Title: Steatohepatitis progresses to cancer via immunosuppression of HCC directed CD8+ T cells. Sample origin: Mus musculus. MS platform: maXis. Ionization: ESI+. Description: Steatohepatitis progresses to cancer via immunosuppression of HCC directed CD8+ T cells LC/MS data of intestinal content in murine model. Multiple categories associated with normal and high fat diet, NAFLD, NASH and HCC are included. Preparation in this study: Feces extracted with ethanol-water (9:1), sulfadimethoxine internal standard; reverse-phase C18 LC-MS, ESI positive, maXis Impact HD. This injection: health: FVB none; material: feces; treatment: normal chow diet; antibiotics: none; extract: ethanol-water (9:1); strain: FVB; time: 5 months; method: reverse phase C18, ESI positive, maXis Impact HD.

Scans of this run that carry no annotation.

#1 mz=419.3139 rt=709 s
419.3104 (100),
393.7994 (11),
256.1449 (10),
331.2688 (10),
121.1019 (10),
332.2612 (10),
175.1246 (9),
417.2606 (9),
359.1572 (8),
361.3199 (8),
101.0579 (8),
135.1344 (8),
98.9834 (7),
331.2277 (7),
184.0733 (6),
402.3864 (6),
400.1766 (5),
414.6780 (5)

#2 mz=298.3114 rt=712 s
298.3145 (100),
252.8815 (10),
202.9612 (7),
76.9565 (5),
261.0920 (4),
282.2816 (4),
166.1657 (4),
115.0554 (2)

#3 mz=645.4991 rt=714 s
645.5020 (100),
643.5223 (17),
643.4833 (17),
642.4688 (16),
357.2757 (9),
624.4407 (8),
271.2287 (7),
643.5958 (7),
251.9025 (6),
148.1217 (5),
357.2285 (5),
161.0674 (5),
352.3654 (5),
163.1516 (5),
149.1321 (4),
345.2498 (4),
358.2780 (4),
406.3636 (4)

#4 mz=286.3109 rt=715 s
286.3084 (100),
279.9111 (13),
86.0889 (12),
227.0677 (9),
260.1891 (9)

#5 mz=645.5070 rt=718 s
645.5052 (100),
347.2549 (37),
321.2403 (12),
643.4885 (6),
348.2578 (5),
349.2627 (3),
642.4801 (3),
624.4453 (2),
642.4414 (1),
322.2443 (1),
643.5577 (1),
202.1291 (1),
419.3447 (1),
642.5568 (1),
474.2846 (1),
642.6397 (1),
273.2489 (1),
323.2487 (1)

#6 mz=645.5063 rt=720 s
645.5072 (100),
347.2552 (33),
321.2385 (10),
643.4883 (8),
348.2599 (7),
642.4812 (2),
625.4487 (2),
642.5714 (1),
322.2530 (1),
323.2359 (1),
472.2831 (1),
301.3040 (1),
407.3231 (1),
195.0986 (1),
349.2688 (1),
404.2231 (1),
103.1393 (1),
353.1556 (1)

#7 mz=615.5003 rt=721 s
615.4960 (100),
613.5384 (18),
613.3784 (15),
612.4750 (14),
612.5724 (13),
613.4668 (12),
467.2903 (9),
571.4509 (9),
333.2137 (9),
186.1369 (9),
289.2088 (9),
123.1194 (8),
399.7751 (8),
484.4070 (8),
217.1028 (8),
327.2459 (8),
364.2722 (8),
319.2265 (8)

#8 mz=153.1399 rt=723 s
153.1406 (100),
135.0913 (9),
124.0885 (8),
110.0725 (8),
125.0910 (7),
136.0361 (6)

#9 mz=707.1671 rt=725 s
707.1719 (100),
184.0752 (12),
705.5253 (6),
371.1010 (4),
300.0610 (4),
356.0727 (3),
703.5754 (3),
704.5663 (3),
430.0811 (2),
223.0680 (2),
446.1231 (2),
372.0912 (2),
225.0460 (2),
447.1194 (2),
373.1020 (2),
359.0294 (2),
432.0752 (2),
224.0673 (2)

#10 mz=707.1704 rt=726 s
707.1691 (100),
184.0758 (10),
373.1028 (4),
703.5461 (3),
705.5540 (3),
705.5167 (3),
299.0714 (3),
225.0468 (3),
226.0478 (2),
356.0703 (2),
225.0699 (2),
375.1012 (2),
371.0934 (2),
297.0912 (2),
357.0767 (2),
704.5680 (2),
301.0581 (2),
223.0666 (2)

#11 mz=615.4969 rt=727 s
613.3874 (100),
615.4956 (77),
571.3813 (14),
613.5201 (7),
199.1207 (5),
613.2912 (4),
195.1191 (4),
228.1379 (4),
237.2142 (4),
571.3276 (4),
601.5071 (4),
613.4801 (4),
113.1003 (4),
262.2524 (4),
600.5469 (4),
562.2502 (4),
572.3441 (4),
599.3626 (4)

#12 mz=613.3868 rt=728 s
613.3900 (100),
610.4863 (8),
611.4114 (5),
611.5182 (5),
572.3864 (4),
309.1050 (4),
425.3992 (4),
127.0572 (4),
161.1329 (4),
253.0816 (4),
595.4904 (4),
610.1797 (4),
339.1499 (4),
137.1313 (4),
355.2620 (4),
131.0882 (3),
257.1937 (3),
591.3558 (3)

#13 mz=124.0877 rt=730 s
124.0864 (100),
83.0602 (3)

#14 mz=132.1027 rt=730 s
132.1009 (100),
86.0970 (93),
106.0147 (7),
97.0086 (6)

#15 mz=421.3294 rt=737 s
421.3302 (100),
297.2585 (7),
333.2740 (7),
395.2829 (6),
403.2366 (6),
114.0670 (5),
321.1422 (5),
175.1140 (4),
301.1689 (4),
149.0078 (4),
191.0011 (3),
276.1608 (3),
331.2511 (3),
223.1011 (3),
364.1297 (3),
203.0397 (3)

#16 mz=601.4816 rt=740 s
601.4822 (100),
599.4589 (22),
599.5352 (6),
598.4845 (5),
230.9803 (4),
95.0867 (4),
598.4352 (3),
279.2247 (3),
449.2262 (3),
225.1801 (3),
562.9887 (2),
595.0387 (2),
520.9953 (2),
599.2882 (2),
279.2468 (2),
362.2943 (2),
231.0227 (2),
270.3180 (2)

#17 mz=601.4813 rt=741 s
601.4776 (100),
599.4615 (12),
598.5394 (3),
598.4455 (3),
265.2502 (2),
93.0747 (2),
81.0682 (2),
319.2194 (2),
145.1008 (1),
259.2129 (1),
112.0350 (1),
111.1158 (1),
121.1031 (1),
580.5823 (1),
97.0667 (1),
510.2799 (1),
599.7029 (1),
321.2421 (1)

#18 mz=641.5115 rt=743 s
641.5071 (100),
639.5268 (45),
639.4082 (15),
243.2162 (8),
318.9801 (7),
403.1040 (7),
252.2741 (7),
638.6044 (7),
526.3151 (6),
349.0302 (6),
589.5209 (6),
596.4617 (6),
172.0792 (6),
262.9369 (6),
639.9445 (6),
188.1046 (5),
175.1557 (5),
347.1992 (5)

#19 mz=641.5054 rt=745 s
641.5105 (100),
639.5231 (31),
216.1400 (8),
639.4323 (8),
264.2667 (7),
364.2512 (7),
638.4923 (6),
324.2558 (5),
614.5930 (5),
122.0936 (5),
492.1855 (5),
233.1787 (5),
605.5341 (5),
376.2039 (5),
485.3732 (5),
638.4321 (5),
461.2200 (4),
217.1259 (4)

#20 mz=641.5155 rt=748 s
641.5139 (100),
639.5312 (34),
639.4584 (6),
638.4700 (5),
264.2318 (4),
348.2565 (4),
209.0797 (3),
622.6089 (3),
490.7837 (3),
578.5801 (3),
639.7962 (3),
460.2867 (3),
265.2816 (3),
481.0044 (2),
211.0741 (2),
359.2201 (2),
186.0913 (2),
384.3641 (2)

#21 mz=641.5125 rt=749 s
641.5143 (100),
639.5322 (44),
639.4028 (5),
638.6016 (5),
626.6371 (4),
336.3731 (4),
260.2083 (4),
639.4583 (4),
217.1451 (4),
297.1359 (4),
512.2928 (4),
585.4917 (4),
612.9177 (4),
123.1164 (4),
596.5020 (3),
341.2566 (3),
362.2338 (3),
571.5065 (3)

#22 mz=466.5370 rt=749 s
466.5364 (100),
464.4806 (12),
154.9704 (6),
464.2997 (6),
321.1326 (5),
179.1839 (5),
383.2863 (4),
367.2098 (4),
85.1006 (3),
182.0832 (3),
424.3273 (3),
463.4131 (3),
145.0165 (3),
243.1397 (3),
464.9244 (3),
264.2688 (2),
463.3810 (2),
463.3030 (2)

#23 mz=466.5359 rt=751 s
466.5378 (100),
464.4841 (11),
187.1411 (3),
161.0935 (3),
464.4344 (3),
278.2815 (3),
173.1089 (3),
307.3015 (2),
419.3893 (2),
164.0591 (2),
460.2946 (2),
368.3480 (2),
216.1398 (2),
464.2213 (2),
303.9005 (2),
326.7264 (2),
428.3814 (2)

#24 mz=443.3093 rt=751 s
443.3145 (100),
441.3214 (27),
387.7622 (13),
428.3109 (11),
106.9978 (10),
307.3064 (10),
377.2547 (10),
396.3899 (10),
151.1447 (9),
257.1930 (9),
121.1044 (8),
172.0773 (8),
247.2385 (7),
441.3766 (7),
351.3694 (7)

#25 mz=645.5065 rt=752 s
645.5065 (100),
643.4862 (20),
642.5117 (10),
509.4679 (4),
642.4343 (3),
363.2620 (2),
336.3578 (2),
630.6104 (2),
79.0514 (1),
264.2682 (1),
641.5013 (1),
390.2004 (1),
600.5282 (1),
642.1643 (1),
210.1121 (1),
338.1848 (1),
349.1971 (1),
367.3318 (1)

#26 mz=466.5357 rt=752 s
466.5355 (100),
104.9980 (9),
464.4739 (5),
464.4177 (4),
227.2237 (3),
451.4692 (3),
216.1388 (3),
214.2560 (3),
301.1836 (3),
203.1783 (3),
464.3755 (3),
402.1075 (2),
283.2622 (2),
368.0281 (2),
378.3653 (2),
83.0842 (2),
234.1827 (2),
339.2972 (2)

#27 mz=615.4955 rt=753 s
615.4939 (100),
613.5129 (11),
612.4893 (9),
613.3925 (7),
613.4335 (7),
349.3196 (7),
121.1022 (6),
339.2803 (6),
601.5155 (6),
190.0865 (6),
312.0575 (6),
212.0483 (5),
588.9670 (5),
327.1835 (5),
353.2114 (5),
456.2885 (5),
472.2482 (5),
354.0245 (5)

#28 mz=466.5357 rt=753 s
466.5366 (100),
464.4852 (4),
389.9308 (4),
104.0761 (4),
81.0686 (3),
82.0258 (2),
203.1857 (2),
459.1485 (2),
464.5420 (2),
464.2767 (2),
181.0710 (2),
401.3492 (2),
183.0383 (2),
245.2299 (2),
294.3183 (1),
244.1343 (1)

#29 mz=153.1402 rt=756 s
153.1407 (100),
124.0863 (11),
135.0652 (8),
128.0563 (7)

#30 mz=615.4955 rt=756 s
615.4928 (100),
613.5110 (17),
613.4399 (10),
423.0400 (8),
359.2066 (7),
599.3502 (7),
156.9819 (7),
613.3970 (7),
272.2303 (7),
454.4118 (6),
335.2512 (6),
371.2386 (5),
189.1133 (5),
380.2397 (5),
414.3433 (5),
595.5795 (5),
95.0827 (5),
612.4065 (5)

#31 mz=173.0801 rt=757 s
173.0806 (100),
131.0834 (13),
128.0471 (8)

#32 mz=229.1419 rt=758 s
229.1411 (100),
148.0779 (13),
164.9727 (11),
189.1073 (7)

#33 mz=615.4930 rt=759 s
615.4979 (100),
613.5110 (17),
601.5186 (17),
613.4788 (13),
612.4837 (12),
581.5198 (9),
613.4227 (6),
571.5249 (6),
225.1155 (5),
612.5926 (5),
147.1142 (5),
176.0539 (5),
594.4978 (5),
107.0841 (5),
165.1280 (5),
257.2090 (5),
613.3774 (5),
612.3613 (5)

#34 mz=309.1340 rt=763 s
309.1308 (100),
273.1926 (11),
291.0943 (11),
133.0897 (10),
164.0745 (10),
175.1036 (9),
307.1936 (8),
293.1830 (7),
274.0925 (6),
307.1467 (5)

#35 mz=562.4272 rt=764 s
562.4266 (100),
293.1123 (20),
309.1305 (12),
378.2084 (12),
560.4694 (12),
294.1166 (12),
560.5141 (11),
559.5012 (10),
560.4064 (10),
559.1310 (9),
559.3793 (9),
308.1247 (9),
295.1089 (8),
281.0633 (8),
559.5384 (7),
392.2195 (7),
127.0521 (7),
137.1059 (7)

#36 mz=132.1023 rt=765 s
86.0970 (100),
132.1007 (80),
87.0976 (11),
115.9640 (7)

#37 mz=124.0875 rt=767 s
124.0877 (100),
83.0640 (3)

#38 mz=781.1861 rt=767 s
184.0750 (100),
781.1870 (77),
125.0002 (10),
641.5034 (9),
146.9820 (8),
778.5829 (8),
185.0783 (7),
299.0625 (6),
356.0748 (6),
778.2081 (5),
597.4891 (4),
393.2810 (4),
721.4800 (4),
186.1225 (4),
373.0996 (4),
643.5146 (4),
91.0559 (4),
779.1646 (4)

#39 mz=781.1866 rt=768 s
184.0747 (100),
781.1892 (52),
641.5076 (14),
777.6192 (7),
778.5771 (6),
721.4688 (5),
357.0668 (4),
575.4962 (4),
124.9972 (4),
146.9799 (4),
300.0621 (4),
286.0137 (4),
777.5739 (4),
389.3134 (3),
74.9433 (3),
355.0693 (3),
105.0705 (3),
304.0406 (3)

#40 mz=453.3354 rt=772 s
453.3334 (100),
187.0386 (53),
205.0499 (5),
104.9790 (2),
357.8669 (2),
425.3602 (2),
451.3696 (2),
387.2474 (2),
188.0410 (1),
279.1545 (1),
125.9387 (1),
188.0187 (1),
239.2410 (1),
250.2527 (1),
393.2214 (1),
450.3490 (1),
202.0516 (1),
411.1816 (1)

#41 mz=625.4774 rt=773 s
625.4744 (100),
604.5992 (7),
623.4727 (7),
573.5131 (6),
385.2101 (5),
607.4863 (5),
165.1260 (5),
273.1750 (5),
286.2598 (5),
217.1958 (5),
589.2427 (4),
354.1795 (4),
485.3561 (4),
622.6659 (4),
122.0744 (4),
349.2672 (4),
383.0241 (4),
482.4404 (4)

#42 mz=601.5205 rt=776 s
601.5199 (100),
599.4617 (52),
598.4411 (11),
599.5319 (10),
124.1256 (9),
598.5157 (9),
598.6994 (6),
136.1241 (6),
459.3497 (6),
324.2895 (6),
313.2524 (6),
316.2778 (6),
109.1020 (5),
151.0771 (5),
578.0230 (5),
202.1231 (5),
322.2434 (5),
512.3868 (5)

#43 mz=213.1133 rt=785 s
213.1118 (100),
153.1657 (8),
130.0856 (7)

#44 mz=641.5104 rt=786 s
639.5296 (100),
641.5084 (84),
638.5134 (45),
371.0951 (14),
639.9435 (12),
250.1982 (10),
564.5833 (10),
638.5905 (9),
639.3770 (9),
359.3161 (9),
639.6830 (9),
637.5181 (9),
237.2124 (8),
475.1674 (8),
313.2410 (8),
638.4062 (8),
121.1032 (7),
204.1007 (7)

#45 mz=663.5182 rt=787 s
663.5175 (100),
660.5709 (9),
523.4708 (8),
661.5161 (7),
661.4441 (5),
337.2777 (4),
108.0856 (3),
117.0836 (3),
661.6080 (3),
524.4819 (3),
369.3452 (3),
660.3702 (3),
461.2973 (3),
493.4005 (3),
423.3761 (3),
661.5696 (3),
81.0713 (3),
300.2678 (3)

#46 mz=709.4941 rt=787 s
641.5074 (100),
642.5103 (26),
87.0480 (10),
707.6010 (9),
707.1603 (9),
643.5248 (9),
706.5251 (8),
229.1787 (7),
525.8449 (7),
706.6743 (7),
573.4429 (7),
707.5411 (7),
706.1339 (7),
393.2920 (6),
184.0704 (6),
567.3529 (6),
324.2186 (6),
219.1241 (6)

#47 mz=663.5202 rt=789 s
663.5171 (100),
610.4333 (6),
661.5060 (3),
137.1100 (3),
523.4689 (3),
369.3539 (2),
661.5613 (2),
380.2397 (2),
201.1144 (2),
660.5649 (2),
524.4922 (2),
601.4818 (2),
567.2027 (2),
660.5248 (2),
354.0652 (2),
181.1264 (2),
645.5073 (2),
403.3591 (2)

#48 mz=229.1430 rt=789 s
229.1406 (100),
90.9789 (12),
147.0672 (9),
187.1048 (9),
108.0503 (9),
203.1602 (8),
147.9536 (6)

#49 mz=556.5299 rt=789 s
538.5258 (100),
556.5228 (79),
539.5264 (34),
266.2856 (28),
520.5136 (27),
284.2946 (24),
252.2742 (22),
554.5250 (18),
254.2503 (16),
536.4870 (12),
302.3098 (11),
219.2108 (11),
540.5271 (11),
536.4341 (9),
213.1541 (8),
249.1516 (7),
109.1028 (7),
273.2659 (7)

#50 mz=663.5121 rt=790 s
663.5185 (100),
660.5620 (11),
523.4679 (9),
369.3536 (7),
660.5095 (5),
610.4225 (4),
661.5022 (4),
661.4595 (4),
344.8977 (3),
295.2335 (3),
171.0135 (3),
361.3251 (3),
115.0376 (3),
189.1615 (3),
661.5964 (3),
331.2304 (3),
410.2221 (3),
325.2318 (3)

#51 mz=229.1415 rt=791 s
229.1432 (100),
190.0953 (6),
210.1491 (5),
189.1183 (3),
146.0026 (2)

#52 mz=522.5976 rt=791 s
522.5974 (100),
520.5958 (10),
362.8388 (7),
441.8487 (5),
505.5356 (5),
520.4346 (5),
270.3151 (4),
520.5327 (4),
286.2613 (4),
520.4706 (4),
167.0370 (4),
317.1530 (3),
505.3516 (3),
520.3638 (3),
519.7112 (3),
520.2474 (3),
520.2985 (3),
478.5362 (3)

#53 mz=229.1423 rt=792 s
229.1456 (100),
155.9787 (10),
167.1362 (6),
163.9603 (6),
190.9063 (6),
211.1285 (6),
171.1036 (6),
149.0737 (6),
201.1387 (5),
189.1192 (4)

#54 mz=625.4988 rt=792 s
625.4984 (100),
223.0608 (9),
623.4630 (9),
622.0437 (7),
225.0426 (7),
299.2642 (7),
607.4697 (6),
531.3416 (6),
177.1295 (6),
295.2927 (6),
176.9984 (5),
123.1167 (5),
352.2500 (5),
107.0838 (5),
491.4111 (5),
193.9907 (5),
305.2351 (5),
203.1762 (5)

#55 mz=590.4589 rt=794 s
590.4550 (100),
587.5494 (87),
588.5522 (68),
202.1224 (17),
310.3172 (11),
574.4291 (9),
217.1427 (8),
309.3331 (8),
142.9416 (7),
201.1164 (7),
574.5275 (7),
588.4720 (7),
207.1790 (6),
289.2444 (6),
529.4866 (6),
280.1328 (6),
530.3331 (6),
307.7090 (5)

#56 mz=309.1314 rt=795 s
309.1333 (100),
180.1108 (17),
269.0022 (13),
122.0606 (12),
307.2281 (12),
307.0395 (11),
293.1354 (11),
307.2033 (11),
307.1797 (10),
250.1812 (8),
182.1897 (7),
292.0993 (7),
257.0856 (7),
274.0836 (7),
182.0299 (6),
267.1655 (6),
216.0622 (4)

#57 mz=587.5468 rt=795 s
587.5465 (100),
585.4940 (10),
584.4993 (8),
202.1248 (5),
584.4434 (3),
583.1984 (3),
163.1392 (3),
363.3387 (3),
420.3355 (3),
574.5436 (3),
94.0653 (2),
235.2470 (2),
254.2508 (2),
348.2555 (2),
445.3667 (2),
579.2573 (2),
99.0822 (2),
287.2572 (2)

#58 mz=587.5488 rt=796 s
587.5535 (100),
585.5020 (8),
569.5427 (5),
202.1223 (4),
159.1197 (3),
180.1076 (3),
267.1273 (3),
321.2185 (3),
218.0922 (3),
574.5022 (3),
584.4981 (3),
296.2614 (3),
142.0495 (3),
179.1377 (3),
412.9813 (3),
545.9874 (3),
546.3915 (3),
338.3508 (3)

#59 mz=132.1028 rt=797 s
132.1005 (100),
86.0974 (84),
111.0223 (11),
97.0117 (8),
115.9627 (3)

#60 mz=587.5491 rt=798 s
587.5517 (100),
585.4975 (5),
584.4882 (4),
216.1410 (4),
156.0989 (3),
499.5002 (3),
584.5307 (3),
574.4337 (3),
585.3017 (3),
252.2857 (3),
306.2057 (2),
217.1530 (2),
297.2782 (2),
432.3602 (2),
453.2310 (2),
135.1135 (2),
310.3175 (2),
324.1620 (2)
